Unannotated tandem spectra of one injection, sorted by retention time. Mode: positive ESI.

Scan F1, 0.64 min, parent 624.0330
ms2 <- data.frame(mz = c(289.940, 393.969, 413.977, 415.970, 455.985, 475.990, 477.988, 540.004, 541.008, 558.013, 622.029, 624.031),
  intensity = c(2, 3, 2, 3, 4, 5, 6, 12, 2, 5, 100, 2))

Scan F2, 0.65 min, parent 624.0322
ms2 <- data.frame(mz = c(393.969, 415.971, 455.986, 475.992, 477.987, 540.005, 558.015, 622.028),
  intensity = c(4, 2, 2, 3, 5, 14, 5, 100))

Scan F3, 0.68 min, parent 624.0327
ms2 <- data.frame(mz = c(393.969, 415.970, 455.986, 475.992, 477.987, 540.004, 558.015, 622.029, 624.032),
  intensity = c(4, 2, 2, 4, 4, 13, 4, 100, 2))

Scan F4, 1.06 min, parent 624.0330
ms2 <- data.frame(mz = c(331.952, 393.968, 413.974, 455.984, 475.991, 477.988, 540.005, 558.015, 622.028, 624.032),
  intensity = c(2, 4, 2, 4, 3, 5, 13, 5, 100, 2))

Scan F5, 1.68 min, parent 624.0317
ms2 <- data.frame(mz = c(331.952, 393.970, 413.975, 415.971, 455.985, 475.992, 477.987, 540.005, 558.014, 622.029, 624.033),
  intensity = c(3, 4, 3, 3, 3, 3, 5, 12, 5, 100, 4))

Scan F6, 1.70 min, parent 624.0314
ms2 <- data.frame(mz = c(393.970, 413.975, 415.969, 475.991, 477.988, 540.005, 541.007, 558.014, 622.029, 624.033),
  intensity = c(4, 3, 2, 4, 6, 13, 2, 4, 100, 3))

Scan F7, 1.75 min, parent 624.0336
ms2 <- data.frame(mz = c(331.952, 351.959, 393.968, 413.976, 415.971, 455.986, 475.991, 477.987, 540.004, 558.015, 622.029),
  intensity = c(3, 2, 4, 2, 2, 3, 4, 6, 14, 5, 100))

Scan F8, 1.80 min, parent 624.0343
ms2 <- data.frame(mz = c(331.953, 393.970, 413.974, 415.970, 455.986, 475.993, 477.987, 540.005, 558.015, 622.029, 624.029),
  intensity = c(3, 4, 2, 2, 3, 3, 7, 13, 4, 100, 2))

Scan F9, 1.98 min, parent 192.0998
ms2 <- data.frame(mz = c(108.080, 134.060, 150.089, 164.067, 181.073, 192.100),
  intensity = c(7, 5, 19, 5, 6, 100))

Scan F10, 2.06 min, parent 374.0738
ms2 <- data.frame(mz = c(135.042, 145.025, 163.037, 164.041, 167.000, 185.015, 197.039, 213.003, 215.051, 218.993, 231.014, 237.005, 273.025, 341.051),
  intensity = c(12, 11, 100, 15, 4, 4, 6, 4, 11, 8, 5, 8, 5, 6))

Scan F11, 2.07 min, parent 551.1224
ms2 <- data.frame(mz = c(135.043, 145.027, 163.037, 164.039, 207.138, 213.004, 237.006, 374.074, 375.038, 387.058, 393.048, 397.078, 411.056, 429.066),
  intensity = c(7, 8, 100, 16, 9, 5, 6, 6, 5, 6, 7, 6, 12, 8))

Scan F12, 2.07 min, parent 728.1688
ms2 <- data.frame(mz = c(163.037, 164.040, 185.019, 215.051, 355.098, 359.069, 377.083, 378.085, 393.046, 411.057, 429.069),
  intensity = c(36, 6, 3, 6, 3, 4, 100, 13, 2, 3, 2))

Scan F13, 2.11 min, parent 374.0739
ms2 <- data.frame(mz = c(117.032, 124.989, 135.042, 145.027, 163.037, 164.042, 177.048, 197.041, 213.007, 215.050, 218.997, 231.017, 331.074, 359.069),
  intensity = c(8, 7, 12, 11, 100, 14, 5, 5, 5, 12, 6, 5, 5, 5))

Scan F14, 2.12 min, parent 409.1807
ms2 <- data.frame(mz = c(159.080, 163.036, 203.050, 247.052, 409.180),
  intensity = c(5, 13, 6, 5, 100))

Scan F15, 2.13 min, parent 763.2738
ms2 <- data.frame(mz = c(145.021, 163.036, 185.037, 247.055, 377.082, 378.085, 379.092, 409.109, 409.181, 410.114, 410.185, 411.194, 425.141, 609.392),
  intensity = c(4, 20, 5, 9, 14, 5, 4, 53, 100, 8, 19, 9, 5, 7))

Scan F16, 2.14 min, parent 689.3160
ms2 <- data.frame(mz = c(129.136, 409.178, 428.221, 590.235, 618.254, 620.245, 661.319, 671.309, 687.314, 689.315),
  intensity = c(6, 6, 5, 6, 8, 7, 9, 11, 6, 100))

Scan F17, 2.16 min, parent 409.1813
ms2 <- data.frame(mz = c(120.079, 158.997, 163.038, 177.051, 185.041, 203.051, 247.052, 409.181),
  intensity = c(4, 3, 4, 4, 4, 5, 8, 100))

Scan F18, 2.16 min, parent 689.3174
ms2 <- data.frame(mz = c(100.073, 112.111, 409.178, 615.245, 618.236, 619.248, 661.319, 662.324, 671.304, 672.297, 687.294, 689.316),
  intensity = c(3, 4, 3, 3, 3, 3, 6, 4, 5, 5, 3, 100))

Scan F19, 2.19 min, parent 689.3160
ms2 <- data.frame(mz = c(163.038, 271.108, 279.062, 303.138, 409.183, 544.153, 618.239, 620.255, 661.325, 662.329, 671.310, 672.299, 689.315),
  intensity = c(3, 2, 2, 2, 2, 2, 2, 4, 7, 5, 4, 4, 100))

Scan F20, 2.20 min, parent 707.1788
ms2 <- data.frame(mz = c(207.130, 251.067, 269.081, 293.183, 295.058, 296.063, 313.068, 314.071, 661.319, 662.329, 689.315, 705.313),
  intensity = c(5, 7, 21, 5, 100, 23, 22, 6, 5, 6, 7, 12))

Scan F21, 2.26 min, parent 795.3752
ms2 <- data.frame(mz = c(247.054, 331.093, 405.177, 409.108, 409.182, 410.110, 410.185, 411.189, 412.193, 633.139),
  intensity = c(2, 3, 2, 11, 100, 3, 17, 7, 2, 5))

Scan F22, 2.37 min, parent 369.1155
ms2 <- data.frame(mz = c(145.027, 149.057, 177.053, 178.055, 189.125, 209.148),
  intensity = c(47, 8, 100, 21, 6, 5))

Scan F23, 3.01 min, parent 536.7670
ms2 <- data.frame(mz = c(112.074, 145.048, 149.094, 161.129, 175.077, 414.335, 457.204, 457.706, 527.762, 528.263, 528.764, 529.268, 534.751, 536.765),
  intensity = c(11, 7, 4, 4, 4, 14, 25, 9, 100, 55, 19, 8, 5, 13))

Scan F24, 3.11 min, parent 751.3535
ms2 <- data.frame(mz = c(110.094, 222.112, 250.106, 293.184, 410.123, 526.251, 559.310, 648.255, 701.311, 702.307, 719.327, 720.329, 721.332, 751.353),
  intensity = c(4, 13, 5, 6, 5, 6, 7, 5, 8, 4, 100, 44, 14, 61))

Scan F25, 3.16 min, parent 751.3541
ms2 <- data.frame(mz = c(110.096, 112.112, 222.110, 293.184, 427.146, 526.254, 527.256, 648.252, 701.316, 702.311, 719.327, 720.329, 721.332, 751.357),
  intensity = c(3, 4, 10, 4, 4, 8, 4, 5, 8, 4, 100, 43, 11, 9))

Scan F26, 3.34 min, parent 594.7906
ms2 <- data.frame(mz = c(147.113, 161.132, 163.058, 255.208, 256.215, 414.335, 415.319, 416.342, 523.223, 576.386, 577.391, 578.401, 579.413, 594.792),
  intensity = c(26, 39, 20, 57, 18, 32, 30, 25, 20, 100, 31, 55, 28, 100))

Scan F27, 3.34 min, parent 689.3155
ms2 <- data.frame(mz = c(145.048, 191.067, 221.099, 222.111, 291.169, 357.142, 397.311, 404.201, 453.198, 468.204, 595.293, 618.250, 671.312, 689.317),
  intensity = c(10, 6, 7, 11, 8, 7, 8, 8, 7, 9, 9, 7, 8, 100))

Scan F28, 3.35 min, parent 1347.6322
ms2 <- data.frame(mz = c(133.048, 145.047, 163.058, 273.219, 295.101, 383.327, 399.322, 401.338, 413.302, 415.319, 416.322, 417.332, 577.372, 578.375),
  intensity = c(7, 6, 11, 16, 7, 7, 7, 17, 7, 100, 28, 13, 11, 5))

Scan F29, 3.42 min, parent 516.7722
ms2 <- data.frame(mz = c(97.028, 115.038, 127.037, 133.049, 145.048, 161.131, 163.059, 255.209, 273.220, 295.101, 414.335, 416.352, 417.355, 418.356),
  intensity = c(4, 5, 6, 5, 16, 3, 11, 8, 3, 4, 5, 100, 24, 4))

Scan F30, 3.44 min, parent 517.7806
ms2 <- data.frame(mz = c(97.028, 115.038, 127.038, 133.048, 145.048, 161.131, 163.059, 255.209, 259.080, 273.220, 295.102, 416.353, 417.355, 418.358),
  intensity = c(4, 5, 4, 5, 17, 3, 12, 9, 3, 3, 4, 100, 26, 4))

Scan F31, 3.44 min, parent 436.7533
ms2 <- data.frame(mz = c(97.027, 127.039, 145.048, 161.131, 163.058, 255.209, 273.220, 398.340, 416.352, 417.355, 418.357),
  intensity = c(3, 2, 6, 3, 6, 6, 4, 3, 100, 27, 4))

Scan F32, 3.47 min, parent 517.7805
ms2 <- data.frame(mz = c(97.028, 115.038, 127.038, 133.048, 145.048, 161.131, 163.059, 255.209, 259.080, 273.220, 295.102, 416.353, 417.355, 418.357),
  intensity = c(5, 6, 5, 3, 15, 3, 13, 8, 2, 4, 4, 100, 26, 4))

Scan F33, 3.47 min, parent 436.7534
ms2 <- data.frame(mz = c(97.027, 115.038, 127.038, 145.048, 161.131, 163.059, 255.209, 273.220, 398.339, 416.352, 417.355, 418.357),
  intensity = c(2, 4, 2, 6, 4, 6, 5, 5, 2, 100, 27, 4))

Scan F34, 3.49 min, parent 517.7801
ms2 <- data.frame(mz = c(97.028, 115.038, 127.038, 133.048, 145.048, 161.131, 163.058, 241.069, 255.210, 273.219, 295.101, 416.352, 417.355, 418.356),
  intensity = c(4, 6, 5, 4, 19, 3, 11, 2, 10, 3, 3, 100, 24, 4))

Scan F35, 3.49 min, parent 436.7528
ms2 <- data.frame(mz = c(97.028, 115.037, 127.038, 145.048, 161.131, 163.059, 255.208, 273.219, 398.340, 416.352, 417.354, 418.357),
  intensity = c(3, 3, 3, 6, 4, 7, 6, 5, 3, 100, 29, 5))

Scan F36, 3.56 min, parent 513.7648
ms2 <- data.frame(mz = c(115.037, 133.047, 145.048, 163.058, 241.066, 255.210, 273.217, 414.333, 416.351, 417.352, 442.197, 442.700, 504.763, 513.764),
  intensity = c(8, 7, 12, 7, 6, 8, 6, 9, 57, 7, 12, 6, 8, 100))

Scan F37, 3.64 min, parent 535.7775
ms2 <- data.frame(mz = c(140.140, 145.047, 255.209, 416.350, 430.368, 431.365, 457.203, 457.703, 470.256, 526.771, 527.266, 527.774, 533.765, 535.777),
  intensity = c(4, 5, 4, 5, 10, 3, 8, 6, 4, 6, 12, 3, 7, 100))

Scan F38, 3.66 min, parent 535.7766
ms2 <- data.frame(mz = c(127.038, 161.130, 163.061, 255.207, 416.349, 430.365, 457.202, 457.705, 458.208, 526.766, 527.271, 527.771, 534.261, 535.778),
  intensity = c(6, 10, 6, 13, 9, 16, 14, 13, 8, 19, 7, 6, 6, 100))

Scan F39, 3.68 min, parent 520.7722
ms2 <- data.frame(mz = c(114.089, 127.037, 133.049, 145.048, 161.129, 163.057, 255.211, 416.350, 417.353, 449.206, 449.706, 511.764, 512.267, 520.772),
  intensity = c(5, 12, 10, 11, 9, 7, 11, 47, 22, 14, 8, 15, 8, 100))

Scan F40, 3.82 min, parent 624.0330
ms2 <- data.frame(mz = c(393.968, 455.986, 475.992, 477.987, 540.005, 558.016, 622.028, 624.033),
  intensity = c(5, 3, 3, 6, 13, 6, 100, 2))

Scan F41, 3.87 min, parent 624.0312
ms2 <- data.frame(mz = c(331.951, 393.969, 413.976, 415.973, 455.987, 475.993, 477.988, 540.004, 558.013, 622.028, 624.033),
  intensity = c(2, 4, 2, 2, 3, 3, 5, 16, 5, 100, 3))

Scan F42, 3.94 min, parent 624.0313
ms2 <- data.frame(mz = c(289.941, 393.967, 413.974, 415.970, 455.988, 475.992, 477.988, 540.004, 558.017, 622.029, 624.032),
  intensity = c(3, 4, 2, 3, 3, 3, 6, 13, 5, 100, 3))

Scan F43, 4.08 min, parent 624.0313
ms2 <- data.frame(mz = c(331.953, 393.969, 413.975, 415.971, 455.984, 475.993, 477.989, 540.006, 541.011, 558.014, 622.029, 624.032),
  intensity = c(4, 4, 2, 3, 3, 4, 6, 15, 3, 4, 100, 2))

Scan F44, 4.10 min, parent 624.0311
ms2 <- data.frame(mz = c(393.970, 413.975, 455.986, 475.991, 477.990, 540.005, 541.009, 558.016, 622.029, 624.033),
  intensity = c(3, 2, 2, 4, 5, 14, 2, 4, 100, 3))

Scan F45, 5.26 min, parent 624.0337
ms2 <- data.frame(mz = c(289.943, 331.954, 351.956, 393.968, 413.975, 455.986, 475.991, 477.986, 540.006, 558.015, 622.029, 624.030),
  intensity = c(3, 3, 2, 4, 2, 3, 5, 8, 17, 5, 100, 2))

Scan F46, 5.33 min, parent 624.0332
ms2 <- data.frame(mz = c(351.959, 393.969, 413.976, 415.971, 455.982, 475.990, 477.988, 540.005, 541.009, 558.016, 622.029, 624.033),
  intensity = c(2, 5, 2, 2, 4, 4, 6, 13, 2, 5, 100, 2))

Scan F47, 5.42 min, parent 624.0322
ms2 <- data.frame(mz = c(331.950, 393.969, 415.971, 455.986, 475.991, 477.987, 540.006, 541.007, 558.016, 622.029, 624.030),
  intensity = c(2, 4, 3, 3, 3, 6, 14, 3, 5, 100, 3))

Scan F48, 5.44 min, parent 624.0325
ms2 <- data.frame(mz = c(331.952, 393.969, 413.973, 415.972, 455.986, 475.991, 477.987, 540.005, 541.006, 558.015, 622.029, 624.036),
  intensity = c(3, 5, 3, 3, 4, 4, 6, 12, 2, 5, 100, 3))

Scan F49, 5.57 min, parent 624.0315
ms2 <- data.frame(mz = c(331.952, 393.966, 413.973, 415.973, 455.986, 475.992, 477.987, 540.005, 541.008, 558.014, 622.029, 624.033),
  intensity = c(3, 4, 3, 2, 3, 5, 5, 17, 3, 6, 100, 2))

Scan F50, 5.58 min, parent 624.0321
ms2 <- data.frame(mz = c(353.952, 393.968, 413.973, 415.971, 455.987, 475.991, 477.986, 540.005, 558.015, 622.028),
  intensity = c(3, 4, 2, 2, 4, 2, 6, 13, 7, 100))

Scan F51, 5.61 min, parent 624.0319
ms2 <- data.frame(mz = c(289.941, 331.953, 393.970, 413.977, 415.969, 455.986, 457.982, 475.991, 477.988, 540.005, 541.006, 558.016, 622.029, 624.034),
  intensity = c(2, 3, 6, 3, 3, 4, 2, 5, 8, 17, 3, 6, 100, 3))

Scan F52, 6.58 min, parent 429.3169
ms2 <- data.frame(mz = c(113.001, 169.024, 311.293, 312.295, 429.317),
  intensity = c(4, 4, 18, 5, 100))

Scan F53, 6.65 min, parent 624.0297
ms2 <- data.frame(mz = c(393.969, 415.973, 455.985, 475.992, 477.986, 540.004, 558.015, 622.028, 624.034),
  intensity = c(4, 3, 3, 4, 7, 13, 4, 100, 3))

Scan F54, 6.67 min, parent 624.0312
ms2 <- data.frame(mz = c(331.953, 351.956, 393.970, 413.976, 415.967, 455.983, 475.992, 477.987, 540.005, 541.005, 558.017, 622.029, 624.030),
  intensity = c(2, 2, 4, 3, 2, 4, 4, 7, 17, 2, 6, 100, 3))

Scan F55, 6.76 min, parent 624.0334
ms2 <- data.frame(mz = c(393.969, 413.971, 455.984, 477.987, 540.004, 558.015, 622.028, 624.035),
  intensity = c(4, 3, 2, 6, 12, 5, 100, 3))

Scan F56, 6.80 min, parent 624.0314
ms2 <- data.frame(mz = c(289.940, 331.951, 351.960, 393.967, 413.977, 415.972, 455.983, 475.992, 477.988, 540.005, 541.005, 558.017, 622.029, 624.028),
  intensity = c(3, 3, 2, 4, 2, 2, 4, 4, 6, 13, 2, 5, 100, 3))

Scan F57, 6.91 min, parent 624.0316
ms2 <- data.frame(mz = c(331.950, 393.968, 413.975, 415.972, 455.984, 475.991, 477.990, 540.005, 558.014, 622.029, 624.032),
  intensity = c(3, 5, 2, 2, 3, 4, 6, 13, 5, 100, 3))

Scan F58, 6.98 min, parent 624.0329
ms2 <- data.frame(mz = c(289.939, 393.968, 413.977, 415.969, 455.985, 475.991, 477.991, 540.006, 558.016, 622.028, 624.033),
  intensity = c(4, 6, 2, 2, 3, 4, 5, 14, 4, 100, 3))

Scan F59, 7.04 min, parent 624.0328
ms2 <- data.frame(mz = c(331.955, 373.959, 393.968, 413.976, 415.972, 455.986, 475.994, 477.988, 540.003, 541.009, 558.015, 622.029, 624.033),
  intensity = c(2, 2, 2, 4, 3, 3, 5, 8, 19, 3, 6, 100, 3))

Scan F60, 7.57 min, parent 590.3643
ms2 <- data.frame(mz = c(244.130, 419.227, 447.218, 460.230, 461.231, 487.251, 530.339, 531.235, 533.255, 534.256, 564.240, 565.278, 588.357, 590.368),
  intensity = c(8, 7, 10, 11, 19, 7, 13, 11, 100, 18, 7, 9, 8, 28))

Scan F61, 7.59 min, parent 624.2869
ms2 <- data.frame(mz = c(351.959, 393.969, 413.975, 455.984, 477.987, 531.239, 540.006, 549.248, 558.018, 559.234, 591.260, 592.264, 622.030, 624.289),
  intensity = c(4, 6, 4, 4, 8, 6, 14, 4, 5, 5, 8, 5, 100, 5))

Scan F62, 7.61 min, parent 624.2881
ms2 <- data.frame(mz = c(331.952, 393.969, 413.974, 415.973, 475.991, 477.990, 531.238, 540.005, 549.247, 558.015, 559.231, 591.257, 622.029, 624.287),
  intensity = c(2, 4, 3, 3, 3, 6, 7, 13, 5, 6, 4, 8, 100, 9))

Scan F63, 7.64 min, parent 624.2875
ms2 <- data.frame(mz = c(331.952, 393.970, 413.974, 415.969, 455.987, 475.996, 477.985, 531.240, 540.006, 547.236, 558.015, 591.257, 622.029),
  intensity = c(3, 3, 3, 3, 4, 5, 5, 2, 12, 2, 4, 2, 100))

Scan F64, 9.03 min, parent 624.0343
ms2 <- data.frame(mz = c(393.970, 413.977, 415.970, 455.984, 475.990, 477.987, 540.006, 541.007, 558.016, 622.028, 624.031),
  intensity = c(3, 3, 3, 4, 5, 6, 11, 3, 5, 100, 3))

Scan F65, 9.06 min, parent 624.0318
ms2 <- data.frame(mz = c(287.944, 289.941, 331.952, 351.958, 393.967, 413.975, 415.969, 455.985, 475.992, 477.988, 540.006, 558.016, 622.029, 624.032),
  intensity = c(2, 2, 3, 2, 4, 3, 3, 4, 4, 7, 16, 6, 100, 3))

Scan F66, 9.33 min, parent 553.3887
ms2 <- data.frame(mz = c(263.196, 264.201, 313.179, 314.182, 315.179, 553.389),
  intensity = c(12, 3, 100, 18, 5, 51))

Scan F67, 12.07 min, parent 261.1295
ms2 <- data.frame(mz = c(261.129),
  intensity = c(100))

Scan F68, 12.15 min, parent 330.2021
ms2 <- data.frame(mz = c(107.061, 124.085, 125.068, 148.083, 165.111, 166.095, 166.113, 189.112, 207.122, 230.138, 240.270, 272.149, 292.063),
  intensity = c(9, 39, 5, 16, 100, 19, 13, 7, 44, 15, 6, 6, 5))

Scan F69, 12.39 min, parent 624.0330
ms2 <- data.frame(mz = c(351.958, 393.968, 413.975, 415.970, 455.984, 475.993, 477.987, 540.004, 558.014, 622.028, 624.033),
  intensity = c(2, 4, 3, 3, 4, 3, 6, 14, 5, 100, 3))

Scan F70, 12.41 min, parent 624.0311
ms2 <- data.frame(mz = c(331.951, 393.971, 413.973, 415.969, 455.985, 475.991, 477.988, 540.004, 558.016, 622.028, 624.033),
  intensity = c(3, 3, 2, 2, 3, 3, 5, 13, 5, 100, 3))

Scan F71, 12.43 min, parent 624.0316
ms2 <- data.frame(mz = c(331.951, 351.958, 393.968, 413.975, 455.986, 475.993, 477.987, 540.005, 541.005, 558.014, 622.029, 624.032),
  intensity = c(3, 2, 5, 2, 3, 5, 7, 13, 2, 5, 100, 2))

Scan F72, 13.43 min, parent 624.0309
ms2 <- data.frame(mz = c(331.951, 351.958, 393.968, 413.975, 415.970, 455.985, 475.991, 477.987, 540.004, 558.014, 622.028, 624.032),
  intensity = c(2, 3, 4, 2, 2, 3, 5, 6, 12, 6, 100, 2))

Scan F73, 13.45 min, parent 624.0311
ms2 <- data.frame(mz = c(393.968, 413.973, 415.970, 455.986, 475.992, 477.988, 540.003, 541.007, 558.015, 622.029),
  intensity = c(3, 2, 2, 3, 4, 6, 13, 2, 4, 100))

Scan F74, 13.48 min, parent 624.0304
ms2 <- data.frame(mz = c(393.967, 455.986, 475.991, 477.987, 540.005, 541.006, 558.014, 622.029),
  intensity = c(3, 3, 4, 5, 13, 2, 5, 100))

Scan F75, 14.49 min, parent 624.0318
ms2 <- data.frame(mz = c(331.953, 393.969, 413.974, 415.971, 455.985, 475.993, 477.988, 540.005, 558.015, 622.028, 624.031),
  intensity = c(2, 3, 3, 3, 3, 4, 6, 14, 5, 100, 2))

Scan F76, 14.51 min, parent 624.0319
ms2 <- data.frame(mz = c(331.951, 351.957, 393.968, 413.974, 415.970, 455.986, 475.992, 477.986, 540.005, 558.014, 622.028, 624.033),
  intensity = c(2, 2, 4, 3, 2, 4, 4, 6, 13, 5, 100, 3))

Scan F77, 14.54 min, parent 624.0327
ms2 <- data.frame(mz = c(393.969, 413.976, 455.987, 475.991, 477.987, 540.005, 558.014, 622.029, 624.033),
  intensity = c(3, 2, 2, 3, 5, 14, 4, 100, 3))

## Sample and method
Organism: Solanum lycopersicum
MS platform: maXis
Material: petiole
Method: maXis QTOF, C18, positive mode
Project: 3D Nightshade MaXis
